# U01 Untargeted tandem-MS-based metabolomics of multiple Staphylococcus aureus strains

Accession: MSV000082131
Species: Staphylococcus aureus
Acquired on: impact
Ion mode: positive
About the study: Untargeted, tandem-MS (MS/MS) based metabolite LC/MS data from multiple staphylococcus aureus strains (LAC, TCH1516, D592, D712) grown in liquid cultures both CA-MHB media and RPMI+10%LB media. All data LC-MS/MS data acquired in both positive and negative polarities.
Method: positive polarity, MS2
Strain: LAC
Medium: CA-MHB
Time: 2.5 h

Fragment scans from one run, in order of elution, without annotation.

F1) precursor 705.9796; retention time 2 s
86.095;53 / 164.927;50 / 314.961;58 / 476.960;50 / 508.848;44 / 518.763;52 / 582.014;51 / 602.026;201 / 622.012;43 / 644.015;1000 / 645.010;200 / 646.016;101 / 705.979;233

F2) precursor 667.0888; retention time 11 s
125.982;25 / 220.994;24 / 268.917;39 / 274.937;24 / 371.966;26 / 374.958;34 / 415.978;24 / 446.870;25 / 447.896;24 / 473.031;24 / 475.994;24 / 477.989;28 / 539.997;115 / 557.980;35 / 622.025;1000 / 622.368;21 / 623.033;198

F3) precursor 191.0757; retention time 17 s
94.062;67 / 96.080;96 / 98.064;70 / 98.095;1000 / 99.099;101 / 100.074;49 / 112.110;80 / 114.093;85 / 116.106;172 / 122.092;48 / 132.984;51 / 136.046;55 / 138.123;68 / 156.135;368 / 160.109;49 / 173.948;49 / 174.146;537 / 175.149;81

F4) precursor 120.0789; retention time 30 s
77.036;99 / 91.052;438 / 92.057;23 / 102.045;127 / 103.052;1000 / 104.054;121 / 117.056;42 / 118.064;133 / 120.079;185

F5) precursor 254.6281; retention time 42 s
84.044;87 / 86.093;48 / 93.045;53 / 110.069;1000 / 111.071;80 / 121.039;41 / 125.063;54 / 143.114;62 / 156.079;111 / 166.057;52 / 167.086;45 / 167.116;89 / 178.129;53 / 195.112;357 / 196.113;41 / 209.102;63 / 227.112;111 / 251.151;69

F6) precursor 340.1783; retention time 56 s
110.069;1000 / 130.047;157 / 147.074;133 / 155.091;484 / 186.085;74 / 221.102;103 / 227.099;91 / 244.128;102 / 248.115;120 / 249.097;285 / 260.114;80 / 266.123;480 / 287.123;105 / 288.108;366 / 305.133;309 / 306.126;98 / 323.145;448 / 324.149;71

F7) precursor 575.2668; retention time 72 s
129.064;127 / 133.058;397 / 197.127;136 / 198.085;157 / 199.106;85 / 215.137;221 / 216.095;194 / 225.121;90 / 227.100;120 / 241.081;100 / 243.132;103 / 244.091;1000 / 245.093;145 / 328.111;100 / 356.108;150 / 373.134;515 / 374.137;79 / 486.215;105

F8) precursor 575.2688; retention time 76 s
133.058;428 / 197.128;197 / 198.084;117 / 215.136;236 / 216.098;163 / 217.131;103 / 226.085;114 / 241.081;97 / 243.131;129 / 244.092;1000 / 245.090;208 / 245.126;107 / 331.160;156 / 345.139;95 / 356.109;142 / 373.134;638 / 374.135;152 / 428.211;253

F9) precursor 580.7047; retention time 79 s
130.048;273 / 141.098;69 / 147.074;195 / 156.100;79 / 181.061;76 / 183.148;95 / 185.054;129 / 199.071;103 / 201.122;1000 / 202.123;134 / 229.115;143 / 245.075;134 / 254.111;90 / 256.090;71 / 262.102;145 / 286.136;68 / 444.174;68 / 555.200;81

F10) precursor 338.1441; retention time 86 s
84.043;352 / 102.053;364 / 110.069;105 / 130.048;424 / 148.059;274 / 155.080;127 / 157.096;112 / 173.090;91 / 181.060;775 / 187.106;261 / 199.069;888 / 200.075;135 / 217.080;728 / 218.081;119 / 227.066;589 / 245.075;1000 / 246.076;120 / 298.138;111

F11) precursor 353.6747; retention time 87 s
84.079;180 / 102.053;162 / 104.051;340 / 127.084;1000 / 129.100;284 / 130.084;535 / 147.111;492 / 175.088;193 / 181.060;201 / 188.073;283 / 199.071;370 / 201.122;421 / 217.081;221 / 227.064;220 / 233.094;342 / 245.077;288 / 260.196;318 / 261.089;146

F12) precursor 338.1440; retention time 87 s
84.043;289 / 102.053;355 / 110.069;87 / 130.048;455 / 148.058;276 / 153.064;80 / 155.080;173 / 157.096;117 / 173.090;101 / 181.059;688 / 182.043;80 / 187.107;203 / 199.069;1000 / 217.081;675 / 218.083;90 / 227.065;623 / 228.070;109 / 245.075;745

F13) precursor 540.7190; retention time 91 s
102.052;90 / 130.047;185 / 147.075;211 / 156.100;104 / 171.074;77 / 185.055;181 / 189.085;91 / 199.071;118 / 201.122;1000 / 202.125;110 / 217.080;101 / 227.066;88 / 229.116;173 / 231.097;67 / 245.076;148 / 256.089;112 / 262.102;190 / 286.136;73

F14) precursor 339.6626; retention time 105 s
110.069;66 / 130.048;103 / 147.077;65 / 165.075;73 / 181.060;45 / 189.077;80 / 190.060;209 / 193.070;47 / 199.072;45 / 217.073;157 / 218.052;56 / 235.081;1000 / 236.084;111 / 244.129;43 / 294.119;151 / 304.102;407 / 305.106;100 / 322.115;256

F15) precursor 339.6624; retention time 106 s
110.072;49 / 129.101;68 / 130.048;128 / 147.075;88 / 165.074;41 / 189.077;73 / 190.059;211 / 193.070;50 / 217.072;203 / 227.103;51 / 235.082;1000 / 236.085;106 / 237.088;40 / 259.080;52 / 294.117;95 / 304.103;467 / 305.107;75 / 322.112;195

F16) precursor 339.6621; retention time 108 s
84.080;57 / 110.068;167 / 130.048;145 / 187.107;59 / 189.077;160 / 190.059;381 / 193.069;97 / 207.084;82 / 217.068;222 / 227.071;70 / 235.080;1000 / 236.089;113 / 259.082;62 / 294.114;160 / 304.101;635 / 305.081;57 / 322.112;312 / 323.112;69

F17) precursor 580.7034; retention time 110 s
102.050;105 / 130.048;242 / 147.076;279 / 171.075;99 / 185.054;210 / 199.070;196 / 201.121;1000 / 202.122;128 / 203.100;111 / 227.065;154 / 228.098;138 / 229.117;196 / 244.091;102 / 245.076;169 / 256.093;299 / 262.102;240 / 310.101;101 / 408.149;149

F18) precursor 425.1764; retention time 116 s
84.042;146 / 134.042;408 / 168.063;110 / 181.064;133 / 182.044;117 / 185.092;125 / 199.070;253 / 203.101;1000 / 204.103;159 / 217.080;120 / 227.065;336 / 231.096;558 / 244.092;120 / 245.074;813 / 251.139;96 / 274.139;117 / 328.111;149 / 346.123;620

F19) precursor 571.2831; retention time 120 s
185.059;73 / 187.111;1000 / 188.111;124 / 240.107;137 / 244.138;77 / 258.111;83 / 268.097;518 / 269.094;61 / 286.108;355 / 286.181;33 / 287.117;52 / 331.168;37 / 339.170;84 / 357.181;46 / 367.170;211 / 368.170;57 / 385.178;57 / 428.215;47

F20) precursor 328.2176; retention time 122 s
86.050;158 / 86.088;354 / 86.109;333 / 87.087;32 / 87.099;50 / 115.106;27 / 115.993;32 / 116.023;98 / 116.067;1000 / 116.108;152 / 117.056;47 / 117.082;98 / 185.094;45 / 185.172;842 / 186.176;163 / 213.162;50 / 229.173;85 / 230.157;28

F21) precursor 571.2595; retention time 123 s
116.070;50 / 185.057;96 / 185.166;57 / 187.109;1000 / 188.115;81 / 201.128;27 / 213.163;35 / 240.100;124 / 244.132;90 / 258.112;84 / 268.097;565 / 269.100;47 / 286.108;260 / 286.181;29 / 287.111;41 / 339.170;61 / 367.167;114 / 428.220;51

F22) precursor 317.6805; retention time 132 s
91.051;160 / 119.048;209 / 129.101;783 / 130.048;297 / 136.074;1000 / 137.080;74 / 147.077;197 / 173.128;161 / 183.149;77 / 210.159;161 / 227.100;288 / 228.105;75 / 228.168;73 / 244.127;407 / 247.144;107 / 254.150;83 / 256.165;157 / 292.164;116

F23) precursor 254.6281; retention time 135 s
84.041;70 / 84.076;33 / 95.061;109 / 110.046;84 / 110.070;1000 / 111.073;57 / 134.070;46 / 136.073;45 / 143.115;53 / 150.066;40 / 163.122;30 / 166.061;30 / 181.109;30 / 227.113;175 / 228.115;42 / 234.127;29 / 245.138;32 / 251.146;43

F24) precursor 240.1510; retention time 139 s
83.057;50 / 86.092;82 / 94.050;60 / 110.069;1000 / 111.069;153 / 120.051;62 / 129.063;40 / 155.054;45 / 166.062;105 / 167.061;47 / 177.101;54 / 178.131;205 / 190.131;64 / 197.128;52 / 223.152;110 / 234.120;163 / 235.121;182 / 236.124;60

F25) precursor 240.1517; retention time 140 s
83.060;37 / 86.092;37 / 93.042;74 / 95.059;38 / 103.052;29 / 110.069;1000 / 111.074;72 / 134.072;28 / 138.071;30 / 156.056;29 / 156.075;58 / 164.043;33 / 166.059;35 / 178.135;188 / 190.133;73 / 223.158;62 / 234.122;83 / 235.119;196

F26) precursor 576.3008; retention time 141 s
110.069;167 / 155.090;158 / 185.091;88 / 217.117;765 / 229.154;292 / 235.117;321 / 249.097;92 / 259.134;105 / 266.123;384 / 314.169;1000 / 315.166;183 / 331.160;90 / 363.175;351 / 376.187;96 / 419.719;104 / 428.212;167 / 500.235;125 / 573.312;120

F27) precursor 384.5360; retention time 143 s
84.043;87 / 101.069;137 / 110.069;1000 / 155.091;553 / 166.059;81 / 183.147;141 / 207.123;212 / 217.117;208 / 235.117;343 / 237.125;175 / 249.097;279 / 259.134;327 / 266.123;734 / 267.126;108 / 300.144;94 / 315.151;146 / 345.166;104 / 363.176;343

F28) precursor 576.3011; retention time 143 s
110.069;161 / 155.091;159 / 217.117;848 / 218.121;93 / 229.153;94 / 235.118;348 / 249.097;104 / 259.134;129 / 266.123;379 / 314.170;1000 / 315.167;184 / 363.177;375 / 364.180;73 / 405.722;72 / 419.718;116 / 428.213;75 / 500.235;145 / 573.313;119

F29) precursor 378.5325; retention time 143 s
110.068;228 / 116.070;267 / 119.049;111 / 129.101;376 / 136.074;1000 / 137.074;108 / 141.098;100 / 147.109;100 / 155.112;103 / 157.100;98 / 181.104;175 / 201.129;165 / 227.098;102 / 233.127;389 / 235.141;385 / 244.168;116 / 305.123;115 / 323.130;108

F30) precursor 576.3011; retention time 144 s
110.069;174 / 155.091;164 / 183.147;70 / 217.117;843 / 218.121;79 / 229.153;88 / 235.118;376 / 249.097;115 / 259.134;131 / 266.123;404 / 314.170;1000 / 315.169;183 / 363.176;407 / 364.180;69 / 391.172;69 / 419.718;119 / 500.237;154 / 573.314;104

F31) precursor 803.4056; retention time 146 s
215.137;158 / 217.117;231 / 235.117;48 / 266.124;107 / 314.169;1000 / 315.171;171 / 363.175;129 / 419.719;168 / 420.218;75 / 455.210;39 / 468.244;104 / 468.746;39 / 573.316;89 / 576.300;765 / 576.803;516 / 577.302;166 / 577.803;48 / 628.297;123

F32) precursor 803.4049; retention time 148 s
201.121;48 / 215.138;210 / 217.117;235 / 229.117;50 / 266.123;134 / 314.169;1000 / 315.173;156 / 363.177;114 / 405.718;64 / 419.718;143 / 420.221;95 / 468.246;73 / 573.314;99 / 576.300;732 / 576.802;515 / 577.302;159 / 577.805;52 / 628.296;112

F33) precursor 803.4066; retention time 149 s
201.123;70 / 215.137;270 / 217.117;297 / 235.118;74 / 266.122;141 / 314.170;1000 / 315.172;219 / 363.176;167 / 405.724;66 / 419.719;195 / 420.220;111 / 468.242;82 / 573.315;92 / 576.300;649 / 576.803;500 / 577.301;162 / 577.800;52 / 628.296;99

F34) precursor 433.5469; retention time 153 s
110.070;878 / 155.091;334 / 183.146;339 / 207.121;535 / 217.116;1000 / 221.101;934 / 235.117;552 / 266.123;508 / 278.141;614 / 285.101;972 / 310.141;673 / 349.158;530 / 363.176;450 / 374.169;329 / 388.164;659 / 388.670;347 / 391.169;340 / 413.156;867

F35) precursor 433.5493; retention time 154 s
110.069;629 / 183.147;279 / 207.121;329 / 217.116;768 / 221.101;751 / 235.116;385 / 266.123;350 / 276.108;260 / 278.140;342 / 285.099;720 / 310.140;731 / 332.650;458 / 349.160;409 / 363.175;367 / 374.169;296 / 388.166;1000 / 388.666;322 / 413.159;618

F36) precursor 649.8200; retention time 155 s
215.139;73 / 217.116;595 / 218.119;66 / 221.101;77 / 235.117;99 / 285.100;114 / 314.169;1000 / 315.171;163 / 332.651;66 / 349.160;86 / 363.174;117 / 388.167;239 / 388.666;98 / 413.158;141 / 493.236;68 / 493.734;74 / 573.314;85 / 649.817;115

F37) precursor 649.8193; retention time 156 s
199.105;61 / 217.117;577 / 218.121;78 / 221.100;62 / 235.117;110 / 285.100;142 / 302.150;94 / 314.170;1000 / 315.172;158 / 349.161;70 / 363.178;136 / 388.169;242 / 388.667;93 / 413.159;163 / 493.233;68 / 573.316;83 / 647.270;74 / 649.816;96

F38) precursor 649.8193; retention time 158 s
171.108;112 / 181.096;193 / 199.106;284 / 215.138;111 / 217.117;545 / 261.144;164 / 285.099;177 / 294.180;117 / 312.190;108 / 314.171;1000 / 315.170;141 / 363.178;123 / 388.169;221 / 413.156;113 / 459.244;572 / 460.248;146 / 493.239;134 / 573.310;95

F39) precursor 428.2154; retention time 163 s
84.042;289 / 110.071;596 / 129.100;320 / 155.090;292 / 183.147;1000 / 199.106;211 / 211.142;407 / 217.122;287 / 227.103;227 / 235.120;376 / 249.097;210 / 266.123;382 / 269.106;562 / 324.655;271 / 363.177;275 / 380.170;304 / 391.171;217 / 397.168;216

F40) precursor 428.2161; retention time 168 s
110.069;648 / 155.091;262 / 166.059;316 / 183.147;169 / 207.122;264 / 217.116;568 / 235.118;451 / 241.111;188 / 252.079;234 / 259.133;184 / 266.124;512 / 269.105;1000 / 302.144;384 / 324.655;293 / 363.176;443 / 380.170;561 / 380.671;270 / 397.164;638

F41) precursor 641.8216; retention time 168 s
166.059;59 / 217.117;701 / 218.119;75 / 235.118;194 / 266.124;127 / 269.105;276 / 314.170;1000 / 315.174;161 / 324.655;57 / 363.175;216 / 380.169;217 / 380.672;77 / 391.171;71 / 397.163;251 / 485.237;79 / 573.315;68 / 631.275;59 / 641.819;64

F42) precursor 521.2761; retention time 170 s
102.053;105 / 129.100;387 / 171.112;59 / 197.128;104 / 199.105;73 / 201.122;479 / 217.118;66 / 229.117;242 / 231.097;94 / 241.081;108 / 242.184;77 / 245.112;1000 / 246.114;126 / 259.091;246 / 346.160;70 / 358.159;93 / 394.158;99 / 443.212;167

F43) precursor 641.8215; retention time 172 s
212.101;67 / 215.137;155 / 217.117;664 / 218.120;88 / 235.117;163 / 244.126;78 / 266.123;79 / 269.105;269 / 272.161;75 / 314.169;1000 / 315.174;137 / 363.174;205 / 380.172;154 / 380.672;93 / 385.244;84 / 391.172;70 / 397.164;188 / 485.242;72

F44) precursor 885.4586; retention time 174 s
155.079;25 / 169.132;21 / 215.138;1000 / 216.141;97 / 268.164;47 / 272.159;226 / 273.162;29 / 339.238;33 / 367.233;34 / 385.244;797 / 386.246;177 / 670.341;20

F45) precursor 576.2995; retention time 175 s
110.070;181 / 120.078;98 / 155.091;202 / 217.118;823 / 218.121;96 / 226.119;119 / 235.117;318 / 245.126;183 / 259.134;143 / 266.124;424 / 314.169;1000 / 315.161;175 / 331.161;253 / 363.177;379 / 419.716;108 / 428.212;348 / 500.236;139 / 573.310;130

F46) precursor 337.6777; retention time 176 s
84.043;40 / 119.048;30 / 130.048;379 / 136.074;328 / 137.077;32 / 143.117;441 / 144.120;33 / 147.075;545 / 148.077;31 / 171.111;59 / 226.120;39 / 227.101;248 / 228.104;31 / 233.127;583 / 234.129;72 / 244.127;1000 / 245.131;130 / 261.122;127

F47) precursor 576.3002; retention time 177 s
110.069;200 / 120.079;117 / 155.090;161 / 195.111;103 / 217.118;929 / 226.118;137 / 235.118;374 / 245.127;158 / 259.134;118 / 266.123;377 / 314.170;1000 / 315.169;189 / 331.160;252 / 363.176;328 / 419.717;115 / 428.213;426 / 500.236;148 / 573.313;126

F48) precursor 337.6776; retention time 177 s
84.043;43 / 101.073;28 / 130.048;293 / 136.074;306 / 137.077;31 / 143.116;369 / 144.118;33 / 147.074;518 / 148.076;34 / 171.107;49 / 198.118;31 / 227.103;262 / 228.105;37 / 233.127;560 / 234.133;82 / 244.128;1000 / 245.132;134 / 261.121;144

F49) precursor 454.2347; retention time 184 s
110.069;563 / 115.085;137 / 118.084;153 / 155.091;375 / 181.095;144 / 183.111;377 / 186.086;122 / 226.117;212 / 229.117;333 / 249.097;232 / 266.124;691 / 288.108;173 / 305.134;298 / 323.145;644 / 408.235;451 / 409.236;116 / 436.229;1000 / 437.232;263

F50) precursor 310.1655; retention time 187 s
84.079;100 / 104.051;149 / 120.078;308 / 121.081;33 / 129.100;182 / 130.084;344 / 131.088;39 / 147.111;483 / 181.096;48 / 209.128;85 / 217.133;456 / 218.135;78 / 226.153;202 / 227.144;43 / 244.164;1000 / 245.126;105 / 245.167;163 / 300.169;186

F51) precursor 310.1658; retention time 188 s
84.078;157 / 104.051;187 / 120.078;353 / 129.099;265 / 130.084;318 / 131.087;57 / 147.111;455 / 148.116;43 / 181.096;46 / 209.127;59 / 217.132;424 / 218.136;89 / 226.154;190 / 227.139;67 / 244.164;1000 / 245.128;122 / 245.168;126 / 300.169;141

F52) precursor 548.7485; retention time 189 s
101.070;125 / 129.064;92 / 170.060;110 / 195.077;162 / 213.086;121 / 226.082;152 / 229.117;98 / 229.154;1000 / 230.157;125 / 240.097;129 / 241.082;353 / 243.107;126 / 244.094;146 / 258.108;172 / 337.114;119 / 355.125;93 / 369.141;219 / 483.182;146

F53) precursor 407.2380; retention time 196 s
86.095;161 / 129.100;177 / 130.085;152 / 147.112;330 / 185.091;124 / 213.085;311 / 215.138;908 / 216.139;168 / 226.117;120 / 231.096;117 / 243.132;385 / 244.130;195 / 245.111;141 / 262.139;861 / 263.141;126 / 341.180;138 / 359.191;1000 / 360.194;188

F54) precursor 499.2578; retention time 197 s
110.069;164 / 155.089;105 / 181.095;128 / 191.079;220 / 209.091;89 / 217.117;1000 / 218.120;145 / 266.123;184 / 302.158;90 / 314.169;471 / 318.156;101 / 346.150;591 / 347.152;89 / 363.175;470 / 364.180;113 / 446.212;312 / 474.209;986 / 475.210;277

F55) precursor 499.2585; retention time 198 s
110.069;207 / 155.091;110 / 181.096;142 / 191.080;286 / 199.107;82 / 209.089;92 / 217.116;917 / 218.119;111 / 266.123;209 / 314.169;515 / 318.157;95 / 346.150;490 / 347.151;101 / 363.176;455 / 364.176;99 / 446.216;279 / 474.208;1000 / 475.211;236

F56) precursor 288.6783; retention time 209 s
93.042;37 / 95.058;48 / 110.069;1000 / 111.072;72 / 116.068;195 / 138.064;43 / 155.090;25 / 178.132;602 / 179.135;69 / 181.106;27 / 206.126;55 / 223.153;403 / 224.155;41 / 234.120;22 / 251.150;118

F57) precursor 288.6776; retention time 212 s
93.043;37 / 95.058;52 / 110.069;1000 / 111.072;61 / 116.068;187 / 138.064;42 / 155.090;27 / 178.132;592 / 179.136;57 / 181.106;22 / 183.148;21 / 206.128;70 / 223.153;473 / 224.156;68 / 251.148;160 / 252.152;24

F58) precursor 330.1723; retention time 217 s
110.069;112 / 116.068;90 / 120.078;528 / 130.049;136 / 141.101;328 / 143.116;338 / 148.057;76 / 169.096;253 / 169.132;92 / 171.111;356 / 208.068;79 / 217.132;1000 / 218.132;139 / 225.096;276 / 227.102;139 / 245.113;663 / 268.166;119 / 288.169;73

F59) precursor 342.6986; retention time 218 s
86.094;176 / 102.053;70 / 133.059;42 / 170.116;51 / 183.148;46 / 185.164;47 / 197.127;86 / 211.145;26 / 213.085;230 / 214.086;24 / 215.138;1000 / 216.140;119 / 230.112;142 / 243.132;729 / 244.136;115

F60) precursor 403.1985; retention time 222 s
104.051;287 / 115.083;195 / 118.084;174 / 120.079;478 / 130.062;241 / 159.112;201 / 195.112;660 / 198.121;249 / 205.116;272 / 206.098;596 / 212.139;471 / 226.117;394 / 251.120;1000 / 252.127;248 / 279.114;447 / 305.159;186 / 323.170;386 / 376.166;172

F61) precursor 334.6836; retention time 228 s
86.094;65 / 125.069;173 / 139.085;59 / 141.100;152 / 156.100;375 / 167.080;440 / 183.147;85 / 184.105;245 / 195.075;231 / 201.121;1000 / 202.125;106 / 212.101;419 / 213.104;61 / 229.154;371 / 239.137;140 / 263.138;70 / 267.131;68 / 309.144;199

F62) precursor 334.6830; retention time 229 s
86.094;117 / 125.069;219 / 139.084;85 / 141.100;245 / 156.101;497 / 166.084;63 / 167.080;573 / 183.112;64 / 183.148;82 / 184.106;283 / 195.076;224 / 201.122;1000 / 202.125;112 / 212.102;318 / 229.152;331 / 239.138;178 / 263.140;74 / 309.142;182

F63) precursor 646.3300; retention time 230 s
104.051;164 / 181.096;137 / 199.107;203 / 201.104;87 / 209.091;236 / 217.135;379 / 227.101;185 / 229.099;139 / 245.130;109 / 288.191;113 / 340.131;1000 / 341.134;206 / 358.141;231 / 425.220;318 / 426.223;87 / 447.224;124 / 453.218;112 / 471.226;111

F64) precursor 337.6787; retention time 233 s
86.093;173 / 98.094;189 / 110.067;399 / 115.085;177 / 116.069;180 / 120.080;1000 / 125.067;212 / 126.051;194 / 156.100;304 / 166.061;350 / 167.081;313 / 195.114;234 / 201.120;450 / 202.124;184 / 212.101;229 / 217.130;445 / 245.126;344 / 268.133;173

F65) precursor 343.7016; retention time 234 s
112.085;381 / 120.079;96 / 127.084;246 / 140.081;77 / 154.097;132 / 155.079;274 / 157.106;187 / 169.107;878 / 170.108;85 / 186.133;450 / 197.103;596 / 214.129;1000 / 215.130;137 / 217.132;204 / 229.154;368 / 294.154;78 / 310.198;85 / 311.179;196

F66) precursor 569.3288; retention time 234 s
169.097;184 / 169.131;547 / 197.127;523 / 198.121;260 / 213.085;278 / 226.117;737 / 230.113;223 / 243.136;245 / 262.136;302 / 328.222;237 / 338.134;264 / 339.203;312 / 359.190;1000 / 360.193;215 / 468.246;334 / 519.793;498 / 520.296;275 / 569.328;197

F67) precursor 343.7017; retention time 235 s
112.085;375 / 120.078;134 / 127.084;249 / 140.080;82 / 154.096;129 / 155.080;284 / 157.106;115 / 169.107;766 / 170.109;61 / 186.133;510 / 197.102;445 / 214.128;1000 / 215.130;86 / 217.132;214 / 229.152;299 / 294.154;75 / 310.198;97 / 311.180;178

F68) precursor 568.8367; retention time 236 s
115.084;38 / 129.100;63 / 133.059;58 / 197.127;31 / 198.122;79 / 213.085;182 / 226.117;419 / 227.120;46 / 230.112;1000 / 231.115;106 / 243.134;53 / 339.201;203 / 340.204;41 / 371.193;29 / 440.250;42 / 468.244;324 / 469.247;82 / 553.334;38

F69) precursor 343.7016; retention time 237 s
112.085;221 / 120.079;120 / 127.085;223 / 140.079;85 / 154.097;113 / 155.080;373 / 156.078;107 / 157.106;117 / 164.080;139 / 169.106;859 / 170.108;87 / 186.133;426 / 197.101;396 / 214.129;1000 / 215.130;152 / 217.133;203 / 225.096;166 / 229.150;192

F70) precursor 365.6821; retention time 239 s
104.050;56 / 120.079;150 / 122.059;89 / 129.100;141 / 130.084;173 / 139.085;39 / 147.111;338 / 167.080;1000 / 168.082;88 / 195.075;41 / 209.127;40 / 215.083;40 / 217.132;436 / 218.135;80 / 226.154;168 / 244.164;923 / 245.127;108 / 245.167;114

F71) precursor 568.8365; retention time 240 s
115.085;32 / 129.101;62 / 133.059;58 / 197.127;31 / 198.122;71 / 213.086;182 / 226.117;406 / 227.120;43 / 230.112;1000 / 231.115;105 / 243.135;47 / 339.201;209 / 340.205;40 / 371.191;32 / 440.250;44 / 468.244;320 / 469.249;73 / 553.333;35

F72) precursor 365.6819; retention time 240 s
84.078;53 / 104.050;46 / 120.078;144 / 122.058;89 / 129.101;181 / 130.084;197 / 147.111;330 / 167.080;1000 / 168.084;87 / 195.076;56 / 209.127;50 / 215.083;39 / 217.133;401 / 218.135;59 / 226.155;125 / 244.163;894 / 245.127;106 / 245.168;100

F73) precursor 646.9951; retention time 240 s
120.078;302 / 183.147;218 / 195.112;270 / 226.117;410 / 235.116;231 / 266.125;374 / 278.149;327 / 296.160;267 / 323.169;259 / 331.160;460 / 363.177;409 / 395.228;225 / 419.718;360 / 428.213;1000 / 429.215;246 / 558.290;225 / 616.828;273 / 628.294;236

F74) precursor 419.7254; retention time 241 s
120.078;88 / 127.085;156 / 133.059;102 / 155.080;995 / 183.148;676 / 213.085;365 / 217.132;693 / 218.135;108 / 230.112;1000 / 231.115;106 / 240.169;274 / 245.127;432 / 252.133;348 / 302.148;86 / 337.221;517 / 338.225;86 / 365.215;177 / 399.202;232
